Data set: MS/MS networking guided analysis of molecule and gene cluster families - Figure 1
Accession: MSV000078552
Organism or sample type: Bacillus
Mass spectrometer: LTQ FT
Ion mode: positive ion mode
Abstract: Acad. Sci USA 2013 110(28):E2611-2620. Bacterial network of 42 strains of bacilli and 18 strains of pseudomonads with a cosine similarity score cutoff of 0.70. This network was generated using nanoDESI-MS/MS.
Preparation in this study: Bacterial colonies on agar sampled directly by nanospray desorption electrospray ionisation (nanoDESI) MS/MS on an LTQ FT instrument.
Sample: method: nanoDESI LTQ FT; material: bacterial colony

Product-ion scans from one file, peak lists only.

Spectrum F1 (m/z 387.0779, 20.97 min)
# m/z|I
180.199|148
196.045|112
207.142|101
208.238|87
224.127|163
246.145|184
250.157|102
254.185|102
255.154|193
256.240|99
267.196|118
271.296|181
273.080|98
274.112|102
284.158|114
285.358|235
286.088|214
288.356|150
297.189|509
298.013|266
311.921|96
313.083|96
313.960|116
315.667|122
319.102|151
340.135|201
341.375|199
342.355|104
343.198|155
344.247|108
357.183|89
368.146|841
369.191|999
370.259|404
377.127|333
378.435|351

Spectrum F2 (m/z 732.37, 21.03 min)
# m/z|I
389.260|190
390.221|215
546.641|173
569.247|213
570.250|134
571.185|140
584.232|251
585.162|370
586.293|176
600.232|134
601.375|182
602.408|138
603.432|147
604.354|170
605.239|136
614.252|196
615.226|183
616.293|143
617.379|218
631.445|153
633.414|177
642.262|194
658.129|137
670.442|342
671.389|429
687.404|224
688.393|518
689.397|214
696.288|173
697.410|150
701.729|162
703.328|160
713.304|650
714.347|920
715.374|999
722.456|175

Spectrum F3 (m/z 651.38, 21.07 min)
# m/z|I
385.989|125
436.280|168
440.399|146
441.150|116
447.213|115
459.308|200
488.226|167
503.018|337
504.132|258
521.188|373
522.266|137
531.439|141
535.154|186
537.236|249
552.624|131
553.370|120
561.446|107
562.154|134
576.171|148
577.238|185
590.310|125
591.181|219
592.319|184
606.305|604
607.327|360
608.842|137
615.239|112
616.278|160
617.734|138
632.262|999
633.385|983
634.272|455
635.250|234
640.909|129
641.650|185
642.773|112

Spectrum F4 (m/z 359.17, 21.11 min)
# m/z|I
156.196|99
191.072|140
196.180|56
197.152|89
213.146|117
214.149|61
226.147|68
227.230|69
229.117|64
230.207|90
232.009|63
239.015|60
242.256|54
244.263|89
245.130|75
246.134|155
248.100|60
260.306|71
268.074|67
269.072|163
270.208|104
271.073|102
288.351|61
299.271|203
300.154|93
310.839|58
312.181|96
313.201|143
314.154|156
315.252|140
316.229|56
324.256|85
329.016|72
340.164|704
341.183|999
342.153|449

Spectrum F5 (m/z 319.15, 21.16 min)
# m/z|I
118.108|57
140.088|999
186.098|54
188.185|55
190.100|234
192.141|49
201.133|130
202.184|160
204.210|219
207.200|58
211.133|46
213.984|61
228.062|241
229.202|800
230.166|465
231.155|529
246.051|147
248.043|49
248.972|69
250.085|68
251.077|50
259.219|261
260.177|109
261.151|214
262.064|75
272.098|146
273.060|162
274.028|150
275.066|129
282.027|53
283.078|57
298.208|58
300.150|486
301.201|872
302.330|351
303.318|290

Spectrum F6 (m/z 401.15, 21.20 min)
# m/z|I
156.107|193
210.064|115
232.102|118
246.100|556
248.154|101
250.118|358
251.217|487
262.092|110
269.160|104
270.224|113
271.237|175
272.246|94
283.296|123
285.228|106
286.167|152
287.316|99
298.298|101
299.243|250
300.151|111
301.174|235
310.170|120
311.177|175
312.101|140
313.101|93
340.174|93
341.243|110
356.134|127
357.086|185
365.176|114
382.180|751
383.167|999
384.105|747
385.078|92
391.221|156
392.129|259
392.986|152

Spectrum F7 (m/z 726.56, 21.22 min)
# m/z|I
384.286|171
445.313|260
453.223|140
504.268|235
527.343|143
540.238|117
541.599|190
564.225|116
566.282|126
579.361|227
580.293|358
594.477|129
595.391|160
597.315|283
599.396|142
604.092|144
610.497|200
612.446|164
623.587|133
636.989|146
641.810|118
654.553|214
656.307|150
665.896|169
681.570|217
682.379|155
683.386|328
692.324|134
695.435|133
703.885|127
707.341|489
708.276|860
709.461|999
710.497|258
714.929|155
716.952|126

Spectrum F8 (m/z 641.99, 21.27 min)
# m/z|I
381.273|103
434.277|168
435.337|101
436.381|250
469.073|119
472.258|377
494.333|189
495.228|109
509.106|107
510.297|161
511.343|124
512.300|272
513.165|167
521.348|102
525.306|117
526.468|175
527.524|147
528.382|132
541.359|111
552.235|160
566.959|155
569.284|213
579.279|118
580.267|163
583.026|96
595.152|96
596.496|221
597.244|311
598.793|131
605.139|112
606.271|126
622.422|360
623.338|999
624.216|536
625.234|465
631.792|101

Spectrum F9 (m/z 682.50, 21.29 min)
# m/z|I
340.058|168
341.116|145
452.350|159
527.214|266
534.211|390
535.106|610
536.334|212
543.316|151
550.260|188
551.319|238
554.408|244
562.204|157
564.330|248
565.407|219
566.294|229
568.432|196
570.206|151
582.375|319
597.073|159
607.050|145
608.362|177
636.327|142
637.313|312
638.371|192
639.393|297
645.398|165
646.335|177
647.416|178
652.338|155
663.322|557
664.317|935
665.406|999
666.517|494
671.703|218
672.472|250
673.535|167

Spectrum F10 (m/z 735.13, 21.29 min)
# m/z|I
392.170|232
527.210|133
543.172|134
571.167|85
572.060|96
573.358|91
588.245|256
603.353|146
605.446|120
606.404|182
607.434|122
614.163|191
615.242|124
616.964|102
619.341|122
620.316|132
621.352|189
622.304|101
630.185|84
633.441|88
645.276|86
660.181|127
672.451|142
673.310|84
674.157|207
690.389|320
691.403|255
699.336|140
704.255|132
705.418|112
712.168|78
716.355|909
717.404|999
718.588|157
724.766|100
725.674|161

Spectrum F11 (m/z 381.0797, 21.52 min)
# m/z|I
140.122|127
156.198|96
202.060|999
210.104|65
219.815|84
234.059|69
247.947|122
250.229|318
260.921|83
261.935|234
264.260|139
267.957|134
276.310|65
281.778|66
290.137|154
291.292|156
292.182|250
293.046|154
296.180|107
297.105|94
318.222|69
321.234|96
335.161|118
335.987|69
337.182|175
338.299|73
352.082|96
361.704|80
362.304|364
363.174|657
364.029|247
365.325|80
371.053|238
371.657|82
372.331|86
373.402|89

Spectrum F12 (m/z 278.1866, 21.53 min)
# m/z|I
140.055|20
156.155|20
159.041|21
160.134|56
162.003|20
166.151|45
186.034|147
187.127|330
188.102|101
189.116|51
190.072|18
190.983|20
192.797|30
193.964|22
201.155|32
204.891|30
206.213|57
208.934|22
210.025|19
216.186|30
229.228|29
231.182|75
232.178|98
233.244|118
234.241|47
235.173|79
236.297|20
241.097|26
247.177|45
248.035|23
250.152|22
255.724|54
259.203|588
260.168|999
261.273|160
268.970|57
